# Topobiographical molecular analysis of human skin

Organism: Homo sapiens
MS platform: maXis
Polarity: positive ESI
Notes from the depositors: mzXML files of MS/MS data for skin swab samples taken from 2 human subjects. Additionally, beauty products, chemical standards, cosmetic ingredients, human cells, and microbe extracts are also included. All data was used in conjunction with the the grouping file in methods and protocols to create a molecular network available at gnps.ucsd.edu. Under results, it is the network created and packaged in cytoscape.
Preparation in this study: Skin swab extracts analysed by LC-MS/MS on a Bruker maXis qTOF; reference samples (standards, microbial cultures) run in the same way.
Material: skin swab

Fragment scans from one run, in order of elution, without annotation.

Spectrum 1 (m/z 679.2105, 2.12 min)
129.1016 5
243.0165 5
273.0201 4
281.0778 4
315.1227 5
319.0773 5
337.1019 82
338.1045 21
338.1954 5
344.1629 8
364.7135 5
365.1316 100
366.1335 30
367.1476 5
381.1180 5
405.1617 4
425.0368 4
516.4236 4
532.0826 4
532.4404 5
535.1459 6
586.5576 5

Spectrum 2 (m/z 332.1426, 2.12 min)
105.0330 22
123.0435 5
137.0569 12
149.0586 100
150.0609 18
151.0137 4
167.0703 18
194.0637 4
256.9755 4
303.1257 7
313.2901 6
315.1243 9

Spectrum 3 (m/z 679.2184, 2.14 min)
105.0336 4
110.9741 5
164.0721 4
237.9818 4
325.9540 4
330.9118 5
337.1024 45
338.1047 9
362.1629 4
365.1317 100
366.1391 21
366.2150 5
367.1416 8
407.1051 4
423.1700 4
471.0914 4
534.0981 4
553.1073 4
587.2611 4
592.0116 5

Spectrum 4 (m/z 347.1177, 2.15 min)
89.9895 4
105.0300 8
107.0099 4
110.0305 7
121.0649 10
125.0578 10
139.0367 6
141.0401 5
153.0537 12
154.0603 9
164.0739 4
170.0612 9
183.1731 5
185.0794 100
186.0826 12
242.1590 4
251.0898 4
261.0490 4
271.0953 4
345.1265 4

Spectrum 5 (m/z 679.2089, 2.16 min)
91.0506 8
140.0384 5
149.0583 6
163.0763 6
164.0722 5
262.0392 6
319.1699 6
321.0944 5
332.1754 5
337.1028 70
338.1080 19
360.1173 7
363.1436 6
365.1350 100
365.1924 6
365.2266 5
366.1382 28
367.1351 7
401.0347 5
404.1502 6
535.2936 6
575.5930 6

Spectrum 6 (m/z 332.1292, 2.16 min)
91.0522 5
105.0309 38
106.0363 7
107.0840 4
116.9955 4
123.0425 4
137.0556 10
149.0586 100
150.0619 21
167.0686 7
168.0733 5
174.9897 4
185.0398 5
188.0720 7
195.0428 4
205.0807 4
291.1463 5
302.1169 4
315.2359 4

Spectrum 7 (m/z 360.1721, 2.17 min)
105.0319 37
163.0741 100
164.0760 17
181.0495 4

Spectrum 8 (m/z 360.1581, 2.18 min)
105.0318 47
163.0737 100
164.0762 18
259.0707 4
321.1047 5

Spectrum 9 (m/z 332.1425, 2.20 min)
105.0323 43
106.0372 5
108.0510 5
111.0055 5
118.0615 5
123.0400 5
137.0570 13
149.0582 100
150.0626 13
163.0753 5
167.0666 9
195.0371 5
196.8656 5
201.1229 7
209.0606 5
212.0898 5
225.0776 5
295.1961 7
299.0799 7
313.0791 5
315.0028 5
323.1530 6

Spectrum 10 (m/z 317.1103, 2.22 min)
105.0319 45
106.0352 18
123.0413 7
149.0581 100
150.0606 13
167.0703 7
171.0955 6
177.0893 54
178.0530 8
178.0882 7
193.0845 7
211.1326 7
225.2238 7
227.0905 19
235.0953 7
237.0319 9
253.1115 7
257.2402 13
265.1378 6
281.0962 8
282.0988 7
313.1425 7

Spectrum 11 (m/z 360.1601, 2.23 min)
105.0319 34
163.0740 100
164.0780 11
177.0896 5

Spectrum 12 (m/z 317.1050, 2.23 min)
105.0319 33
106.0352 9
129.0497 5
133.0583 5
135.0445 5
148.0526 5
149.0577 100
150.0605 15
165.0489 8
177.0890 45
178.0935 13
185.0839 6
194.0559 15
197.0792 8
207.0417 5
209.0853 7
227.0916 5
239.0903 5
263.0877 8
264.0932 9
281.0992 12
315.1001 5

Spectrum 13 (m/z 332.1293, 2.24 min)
97.0657 5
105.0322 51
124.9630 4
125.0563 5
130.0680 7
132.1007 6
137.0523 4
142.9875 5
144.0188 4
149.0582 100
149.0850 4
150.0607 24
155.9843 4
167.0678 4
168.0895 5
191.1830 5
225.0537 4
229.0741 5
254.1311 5
295.1560 5
295.1902 5
311.1859 4

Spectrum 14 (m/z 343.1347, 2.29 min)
105.0319 39
163.0736 100
164.0772 23
181.0471 4
327.2021 9

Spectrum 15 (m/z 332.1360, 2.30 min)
105.0317 11
149.0581 100
150.0612 13

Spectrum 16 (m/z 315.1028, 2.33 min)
105.0330 51
106.0424 6
137.0593 6
149.0581 100
150.0629 35
155.1066 6
177.0882 77
178.0941 11
179.0938 6
193.1232 6
200.0613 6
205.0896 6
214.0807 8
215.0213 6
223.0212 6
224.0140 6
238.1658 6
248.0478 7
250.1910 7
268.0333 6
297.1884 6
313.3043 6

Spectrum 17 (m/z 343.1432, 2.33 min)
105.0325 44
137.0570 6
146.9684 5
163.0737 100
164.0764 12
165.0438 5
181.0465 4
199.1680 5
215.1030 5
249.0884 5
258.0060 6
268.1635 6
274.0888 5
275.1530 5
304.0463 4
319.1590 6
340.2571 5
341.1935 5

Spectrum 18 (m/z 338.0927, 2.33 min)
130.0272 73
151.0346 90
156.1433 80
181.0400 73
192.0637 97
208.1417 70
222.0780 100
226.9906 67
241.0432 73
241.1544 63
257.2529 80
279.1214 63
281.0379 70
291.0681 67
298.9149 70
299.0902 77
299.2976 63
303.1612 70
315.0557 67
321.3170 63

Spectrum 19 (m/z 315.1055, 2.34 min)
99.0799 6
105.0323 36
106.0382 6
123.0389 6
137.0593 5
139.9771 6
145.0968 6
146.0467 6
149.0588 100
150.0626 18
151.0647 5
165.1204 6
177.0900 71
178.0947 13
179.0925 5
183.1676 6
234.1908 7
263.1216 6
271.0919 6
284.0958 6
301.1637 6
305.1133 6

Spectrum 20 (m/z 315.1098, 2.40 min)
105.0323 39
123.0458 4
130.0250 5
141.0944 4
149.0585 100
149.0966 4
150.0597 7
151.0701 4
155.0621 5
166.0851 5
177.0903 55
178.0940 8
193.0571 5
203.1100 4
208.9975 6
209.0780 5
212.0726 5
259.0324 4
313.1286 7

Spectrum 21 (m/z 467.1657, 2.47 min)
148.0211 75
151.0361 66
163.0423 66
163.0753 91
169.0523 84
175.1316 66
181.0480 69
189.1240 66
233.0754 72
239.1701 72
249.0726 66
251.0848 72
252.0434 69
308.1594 72
319.1056 69
322.1125 100
339.6594 69
356.0967 72
361.1268 78
405.1896 69
420.2179 78
430.0768 69

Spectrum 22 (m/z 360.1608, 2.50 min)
105.0319 41
106.0367 5
163.0736 100
164.0768 12

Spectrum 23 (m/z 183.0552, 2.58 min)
95.0479 10
97.0246 8
97.9683 26
113.9638 11
123.0424 100
124.0459 13
137.0927 9
140.0445 27
141.0505 9
141.9562 14
142.0571 8
145.0752 8
151.0222 9
153.0523 19
155.0686 87
156.0738 25
159.9687 16
160.0579 8
167.1088 8
170.0598 13
171.0590 9
181.0479 35

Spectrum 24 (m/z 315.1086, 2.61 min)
105.0329 46
106.0343 8
130.9401 5
137.0593 6
149.0587 100
149.0898 5
150.0617 18
150.9722 6
151.0649 5
163.0763 6
177.0900 46
178.0898 10
192.9795 5
205.0782 5
228.9989 6
239.0656 5
246.8250 5
273.2895 6
275.0771 5
277.1034 5
295.0783 8
313.1475 5

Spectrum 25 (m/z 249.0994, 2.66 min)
109.0307 46
116.0597 71
123.0435 39
129.0663 39
141.0686 100
155.0645 54
157.0638 51
159.0781 87
179.0605 44
187.0725 90
189.0906 100
191.1033 46
193.0071 52
203.1042 41
204.0719 52
213.1857 39
215.0607 46
219.0972 48
225.0716 39
231.0992 48
233.0703 43
247.0897 49

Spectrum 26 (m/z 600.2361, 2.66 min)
129.0677 7
159.0804 6
180.0769 8
187.0773 8
189.0907 6
190.0617 5
204.0755 15
205.0864 6
219.0967 7
221.1098 7
231.0995 8
236.0992 5
249.1114 100
250.1128 18
251.1254 10
265.1089 12
267.1213 62
268.1244 14
353.1578 5
365.1328 12
420.1365 5
531.2300 5

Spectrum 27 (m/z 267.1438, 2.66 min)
101.0247 5
115.0516 16
116.0576 6
128.0609 7
129.0669 11
142.0713 7
143.0636 5
144.0545 7
149.0267 6
155.0620 8
161.0556 7
169.0609 8
188.0777 6
189.0905 13
204.0800 10
205.0212 7
219.0989 6
221.1073 8
237.1084 8
249.1086 100
250.1154 30
265.1382 13

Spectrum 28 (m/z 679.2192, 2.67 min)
137.0593 6
162.0234 7
163.0753 8
167.0677 7
179.0712 7
181.1176 8
261.1033 7
271.0820 6
279.1379 7
286.0393 7
313.0931 8
335.1676 7
337.1018 99
338.1060 13
365.0857 7
365.1332 100
366.1365 42
367.1438 14
367.2009 7
439.6539 7
557.1215 7
677.2691 7

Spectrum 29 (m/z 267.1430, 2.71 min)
98.9730 37
106.0823 40
109.1008 37
143.1064 39
145.0585 35
159.1161 35
163.1184 39
165.0862 42
173.0547 55
181.0774 40
190.0630 44
191.0785 42
208.9771 37
209.1870 44
229.2149 89
241.9144 39
249.1120 92
249.1358 44
250.1051 39
250.1406 45
265.1028 100
265.1374 63

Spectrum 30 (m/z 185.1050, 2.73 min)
97.9667 100
98.9632 35
113.0974 37
118.9388 40
119.0364 37
123.0430 74
125.0941 37
125.9870 37
127.0944 48
128.0578 52
131.0539 39
139.1117 37
141.9554 58
142.9637 39
151.0186 35
153.0501 40
155.0624 37
159.9683 45
165.0616 45
167.1011 37
177.9767 39
183.1042 53

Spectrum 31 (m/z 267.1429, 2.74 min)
107.0860 30
115.0511 26
128.0623 26
131.0858 26
135.0773 32
141.0494 30
153.1148 26
154.0905 27
160.0529 26
163.1108 28
179.0658 31
187.1062 26
191.1087 28
204.9415 27
205.0867 33
220.1475 26
229.2113 31
249.1085 49
257.0775 30
258.1593 33
265.1006 48
265.1387 100

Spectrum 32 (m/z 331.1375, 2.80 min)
105.0328 50
106.0679 9
108.0799 7
123.0126 7
129.0564 8
149.0584 100
150.0599 18
151.0719 15
155.0595 7
181.0634 9
190.0987 7
193.0707 6
194.0677 6
225.1104 11
250.0778 7
255.0992 8
270.0911 7
279.1579 7
281.1224 8
285.1053 8
287.1233 23
299.1280 7

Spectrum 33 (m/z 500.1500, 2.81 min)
125.0587 8
153.0537 14
167.0704 10
181.0470 100
182.0503 14
193.0211 10
199.0561 20
209.1489 9
270.1076 8
325.0903 9
326.0927 8
337.1037 27
338.1057 10
338.3383 8
343.1017 27
344.1013 16
348.1247 10
415.1230 8
415.1757 8
421.1480 8
465.2668 8
485.3342 8

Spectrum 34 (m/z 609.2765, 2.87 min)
157.0141 9
160.9900 7
201.0552 7
211.1672 10
219.0957 9
220.9832 8
256.0713 7
264.1288 8
265.1388 13
267.1557 100
268.1532 21
337.0959 12
337.1434 8
351.1730 9
352.1200 8
365.1321 21
366.1405 15
367.2125 10
454.6752 8
526.0739 8
561.3296 8
567.4224 8

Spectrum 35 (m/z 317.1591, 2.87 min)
95.0800 7
105.0326 43
106.0333 7
107.0475 27
149.0586 100
149.0947 7
150.0613 23
167.0335 7
172.1112 8
177.0905 53
178.0919 8
191.0126 7
208.1044 7
214.1186 7
221.1133 7
245.0945 7
249.1356 8
250.9369 7
261.0406 7
299.0559 7
311.1368 8
315.1793 9

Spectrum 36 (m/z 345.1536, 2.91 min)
91.0525 6
96.0830 5
97.0619 4
98.9721 4
105.0315 41
106.0340 9
121.0632 7
122.0349 6
131.0481 5
133.0640 10
137.0568 19
147.0361 5
159.0235 5
163.0741 100
164.0766 17
165.0684 4
181.0443 6
185.1126 32
191.0318 5
203.1043 5
273.0832 5
325.0841 9

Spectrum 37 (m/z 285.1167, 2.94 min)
97.0952 40
101.0588 38
105.0732 35
107.0853 35
123.1137 42
125.0932 74
143.1041 42
149.1311 43
177.1436 40
184.1025 42
191.1776 38
201.1889 38
218.0993 38
219.0134 40
221.1459 45
221.9153 37
233.1515 48
243.2271 49
247.2423 38
261.0403 100
263.0779 75
283.0715 46

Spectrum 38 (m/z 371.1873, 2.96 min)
105.0303 10
109.0987 11
119.0842 20
122.0729 15
133.0999 100
134.1028 21
135.0802 18
135.1127 16
137.0925 72
150.1376 10
175.1439 12
185.1115 12
191.1405 100
192.1410 36
193.1562 27
209.1508 52
210.1585 16
211.1700 66
219.0643 12
245.1194 11
369.1792 17
369.2207 19

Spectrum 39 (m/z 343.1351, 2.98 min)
105.0317 44
105.0700 6
106.0366 12
123.0787 7
137.0243 7
138.9838 7
163.0727 100
164.0760 32
165.0846 7
181.0515 6
185.0952 7
209.0835 8
219.0750 6
239.0963 7
272.0648 6
285.1589 6
291.1575 7
293.1723 7
305.2069 7
311.1263 9
312.0787 6
338.0710 6

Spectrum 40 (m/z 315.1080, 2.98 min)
99.0428 8
99.8829 4
105.0322 46
105.0690 4
107.0474 20
107.0693 5
108.0482 5
127.0742 4
133.0622 13
134.0694 4
149.0584 100
150.0612 17
169.1195 4
177.0899 35
178.0939 4
183.1029 7
193.1120 4
227.0803 4
233.0676 5
263.0782 6
272.2059 4

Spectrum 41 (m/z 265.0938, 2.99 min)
107.0839 18
109.0992 19
115.0532 70
116.0559 29
145.0601 20
146.0683 18
149.0882 20
167.1080 54
173.0574 68
190.0602 30
191.1048 24
193.1203 28
204.0771 18
205.0834 100
206.0903 30
209.1157 76
215.0912 19
217.0836 79
235.0942 24
247.1416 22
249.1466 43
263.1186 30

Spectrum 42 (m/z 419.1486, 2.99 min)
115.0536 24
117.0691 14
145.0653 32
156.0552 15
167.0700 33
173.0579 29
190.0594 35
203.0699 13
205.0833 100
206.0856 16
217.0828 43
219.1007 23
223.0922 15
235.0936 46
247.0925 21
265.1032 33
330.1076 19
343.1218 14
351.1226 11
371.1453 13
383.1425 24
401.1588 21

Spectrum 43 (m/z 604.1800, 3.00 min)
103.0248 35
105.0343 33
117.0670 63
145.0644 40
147.0491 56
167.0665 74
173.0613 57
190.0607 57
197.0806 35
235.0954 40
261.1104 97
265.1046 60
304.1103 35
315.0826 53
331.1138 56
337.1086 60
365.1302 100
366.1353 42
366.1880 39
401.1548 88
415.1545 54
479.1515 38

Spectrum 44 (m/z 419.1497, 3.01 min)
115.0536 21
117.0666 15
123.0413 17
129.0665 16
145.0641 21
156.0564 22
159.0782 14
167.0689 45
173.0586 49
187.0732 11
190.0611 22
205.0844 100
217.0850 66
235.0932 66
247.0920 15
265.1031 45
323.1250 12
330.1083 29
351.1169 18
383.1474 33
401.1567 31
417.1545 12

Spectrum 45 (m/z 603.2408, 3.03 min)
167.0677 6
171.0642 6
193.1563 6
209.0470 21
215.0242 6
225.0518 7
225.1432 6
227.0561 36
229.0410 6
230.0591 6
245.0684 38
246.0734 9
247.0780 6
263.0793 36
265.1011 9
337.1031 6
365.1317 25
405.0897 7
415.1611 100
416.1669 36
433.1782 11
601.1943 8

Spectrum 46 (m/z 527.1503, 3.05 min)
97.0316 9
133.0965 8
153.0495 10
165.0923 9
181.0476 100
182.0514 15
185.0790 31
199.0586 17
207.1132 11
265.1096 8
283.0779 16
291.0680 9
313.1599 9
325.0898 19
337.1037 15
340.2020 8
343.1007 26
344.1116 9
365.1315 12
366.1328 8
377.1461 9
430.7047 8

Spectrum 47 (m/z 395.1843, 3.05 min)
109.1034 70
147.0431 52
153.0164 54
155.0694 50
163.0727 46
179.0073 50
187.0328 46
206.1386 61
212.0492 48
222.9855 48
223.0924 57
226.1227 52
233.0744 46
262.1516 48
328.0246 54
331.2025 63
337.1112 61
359.1648 48
375.1795 52
377.2697 59
393.1882 100
393.2261 98

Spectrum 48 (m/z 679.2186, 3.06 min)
105.0344 7
106.0372 7
130.9811 7
133.0997 7
175.1474 7
188.0211 7
307.1594 7
337.1021 56
338.1081 17
339.1394 6
345.1816 6
363.2039 6
365.1334 100
366.1366 33
381.1858 7
382.1058 10
395.2008 6
460.1005 7
534.3276 7
583.6961 7
606.8378 7
627.6120 7

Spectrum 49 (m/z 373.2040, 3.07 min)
95.0830 7
105.0659 6
109.0993 13
110.1003 6
119.0823 22
121.1023 7
123.0767 10
123.1154 8
127.0376 6
133.0988 9
135.1172 15
147.1153 6
169.0962 6
175.1486 23
177.0909 9
193.1555 37
194.1607 5
205.0485 7
211.1673 100
212.1708 25
283.0846 6
319.0985 7

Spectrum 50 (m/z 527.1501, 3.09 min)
99.0403 7
110.0347 13
125.0830 8
127.0384 9
156.0762 8
177.0866 11
181.0473 100
182.0525 10
185.0789 14
199.0585 12
207.1023 10
254.1310 8
309.1654 8
326.0922 10
337.1104 13
343.0998 21
352.1124 9
365.1298 16
415.2321 8
429.1826 8
447.1224 8
515.6738 8

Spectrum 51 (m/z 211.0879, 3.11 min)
105.0322 41
106.0358 11
149.0578 100
150.0603 19

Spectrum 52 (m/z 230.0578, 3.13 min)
105.0319 33
149.0579 100
150.0610 20
179.0005 11
197.0074 9
207.0532 6
211.0945 59
212.0969 9
215.0183 6
222.0662 6

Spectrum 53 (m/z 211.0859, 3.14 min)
105.0322 60
106.0355 6
149.0588 100
150.0606 17

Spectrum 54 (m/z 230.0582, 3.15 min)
105.0315 38
106.0365 7
149.0578 100
150.0604 17
181.1208 5
197.0069 7
211.0942 59
212.0968 18

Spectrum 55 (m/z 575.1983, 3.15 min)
151.0383 4
226.1259 5
233.0783 33
234.0723 6
248.0824 4
265.0635 4
265.1509 5
319.0989 4
346.2355 4
363.1298 8
365.0367 5
365.1338 100
366.1365 36
367.1311 6
383.0770 4
417.1795 5
459.1505 5

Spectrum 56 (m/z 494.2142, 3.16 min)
105.0691 14
107.0468 48
133.0639 43
149.0586 47
150.0650 9
151.0373 19
165.0889 12
177.0893 12
185.0762 19
191.1041 28
232.9998 8
257.1256 9
279.1388 9
283.1512 24
284.1484 9
285.0217 10
297.1453 100
298.1512 17
303.0300 9
315.1577 97
316.1617 22
388.1118 11

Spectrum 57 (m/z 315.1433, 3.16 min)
103.0525 9
105.0314 33
105.0695 12
107.0473 41
109.0993 6
121.0617 10
125.0942 6
133.0638 28
134.0653 8
149.0581 100
157.0839 6
177.0893 56
191.1038 6
207.0619 6
211.0807 6
213.1059 7
237.0903 6
277.1818 8
279.1333 7
281.1819 7
295.0504 9
297.1443 8

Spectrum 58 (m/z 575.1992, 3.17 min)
233.0757 12
337.0990 7
365.1339 100
365.1850 7
366.1368 31

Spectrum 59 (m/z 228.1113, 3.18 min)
105.0326 38
106.0361 4
149.0584 100
150.0613 18
163.0247 8
211.0933 5

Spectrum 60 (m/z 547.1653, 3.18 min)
123.0436 5
181.0474 29
185.0750 8
191.0842 5
199.0550 4
233.0767 27
235.1290 4
273.0204 5
315.1266 4
324.1405 5
325.0898 10
336.9757 6
337.1026 100
338.1080 22
339.1361 10
343.0957 8
344.1097 4
349.1086 4
373.0957 4
442.1550 5
509.2699 6
515.1870 5

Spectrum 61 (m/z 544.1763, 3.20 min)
110.0379 4
149.0612 13
153.0532 17
154.0616 7
165.0840 4
181.0481 93
182.0515 7
185.0808 22
186.0821 6
199.0591 20
207.0978 6
233.0760 38
248.0981 4
275.0929 5
285.2768 4
325.0840 7
326.0906 6
337.1022 100
337.2046 6
338.1047 13
343.0984 27
344.0985 12

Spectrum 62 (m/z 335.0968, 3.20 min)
105.0321 28
118.9563 9
123.1142 9
149.0578 50
150.0611 37
164.0213 9
181.0401 15
183.9947 8
197.0095 20
201.0976 10
230.0665 100
230.8742 11
233.0787 9
247.0845 8
249.0366 9
267.0521 15
269.0565 10
286.0766 10
291.1293 10
298.0941 8
299.1463 10
316.1280 13

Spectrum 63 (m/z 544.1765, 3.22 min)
105.0324 4
106.0332 5
149.0571 17
154.0625 4
161.0288 4
163.0475 4
181.0473 29
182.0516 8
199.0575 9
209.1124 5
250.1849 5
337.1028 100
337.1632 5
338.1036 20
343.1060 9
357.1295 4
357.2385 5
369.1391 4
381.1842 5
437.1524 5
439.1208 4
468.6825 4
